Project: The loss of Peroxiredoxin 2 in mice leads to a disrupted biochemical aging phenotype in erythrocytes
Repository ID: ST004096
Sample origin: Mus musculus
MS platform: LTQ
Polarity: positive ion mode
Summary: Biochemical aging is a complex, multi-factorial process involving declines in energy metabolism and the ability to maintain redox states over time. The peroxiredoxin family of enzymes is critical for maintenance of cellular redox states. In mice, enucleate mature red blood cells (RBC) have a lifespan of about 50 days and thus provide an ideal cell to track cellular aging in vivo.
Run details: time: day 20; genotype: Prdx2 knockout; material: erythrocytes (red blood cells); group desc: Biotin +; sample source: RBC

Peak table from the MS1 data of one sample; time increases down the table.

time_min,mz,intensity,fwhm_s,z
5.50,453.3,3.9e4,4,-
5.50,449.4,3.8e4,5,-
5.50,622.3,3.4e4,9,-
5.50,801.5,2.8e4,5,-
5.50,224.2,2.5e4,26,-
5.50,777.6,2.4e4,2,-
5.50,809.5,2.2e4,3,-
5.50,609.4,2.1e4,2,-
5.50,158.3,1.5e4,5,-
5.50,902.4,1.2e4,2,-
5.51,778.4,5.6e4,7,-
5.51,303.2,5.4e4,2,-
5.51,604.3,2.4e4,4,-
5.51,218.2,1.9e4,3,-
5.51,652.3,1.8e4,9,-
5.51,707.2,1.7e4,8,-
5.51,751.4,1.4e4,4,-
5.51,738.1,1.2e4,4,-
5.51,476.2,5.7e4,2,-
5.51,516.3,3.5e4,4,-
5.51,560.3,2.5e4,4,-
5.51,607.5,2.5e4,4,-
5.51,352.3,2.0e4,8,-
5.51,540.2,1.8e4,6,-
5.51,708.5,1.4e4,4,-
5.51,179.2,1.1e4,2,-
5.52,889.3,2.4e4,5,-
5.52,512.1,2.3e4,5,-
5.52,517.3,2.2e4,9,-
5.52,596.4,2.0e4,9,-
5.52,236.2,1.2e4,4,-
5.52,619.4,8.9e3,4,-
5.53,866.5,3.4e4,3,1
5.53,706.3,2.2e4,7,-
5.53,850.1,2.1e4,3,-
5.53,393.2,2.1e4,8,-
5.53,638.3,2.0e4,5,-
5.53,484.2,5.2e4,4,-
5.53,864.5,4.6e4,4,1
5.53,572.4,3.5e4,2,-
